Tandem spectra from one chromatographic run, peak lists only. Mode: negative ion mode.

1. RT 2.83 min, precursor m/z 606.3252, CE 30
556.335  999
554.314  114
510.223  55
331.262  529

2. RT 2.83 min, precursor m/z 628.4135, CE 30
590.300  534
409.309  999
409.291  444
236.119  253
236.110  84
218.106  486
146.869  199

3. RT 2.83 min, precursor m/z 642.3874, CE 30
592.424  538
592.412  154
592.397  807
592.384  999
489.505  70
143.070  113

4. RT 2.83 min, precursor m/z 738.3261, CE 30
688.438  999
688.411  516
614.296  244
463.363  264
130.894  28

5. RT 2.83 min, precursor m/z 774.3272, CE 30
756.487  143
724.326  280
688.367  999
686.348  725
130.897  40
130.887  59

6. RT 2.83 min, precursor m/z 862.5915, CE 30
862.602  999
803.598  138
803.564  723
766.014  269
303.224  169

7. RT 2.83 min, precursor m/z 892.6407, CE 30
892.639  999
833.613  694
832.635  181
195.981  117
72.944  18

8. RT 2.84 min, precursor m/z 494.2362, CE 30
494.242  92
436.278  999
283.254  70

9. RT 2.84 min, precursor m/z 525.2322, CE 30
525.259  111
525.224  999

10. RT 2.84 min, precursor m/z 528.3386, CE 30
349.277  999
331.254  973
134.076  619

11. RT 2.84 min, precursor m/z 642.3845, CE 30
606.305  79
604.291  40
592.439  274
592.402  999
436.474  202
367.351  93
143.071  58

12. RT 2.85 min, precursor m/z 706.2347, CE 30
656.238  822
620.263  999
525.448  919
144.874  290
132.889  370

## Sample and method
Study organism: Galaxea fascicularis, Clavularia inflata
Acquired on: ABI Sciex 6600 TripleTOF
Preparation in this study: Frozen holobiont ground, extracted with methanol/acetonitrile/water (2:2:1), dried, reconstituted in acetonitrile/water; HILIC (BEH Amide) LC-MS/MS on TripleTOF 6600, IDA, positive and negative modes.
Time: 72 h
Method: HILIC, negative mode
Material: whole coral holobiont
Treatment: heat stress (33 °C)
Dataset: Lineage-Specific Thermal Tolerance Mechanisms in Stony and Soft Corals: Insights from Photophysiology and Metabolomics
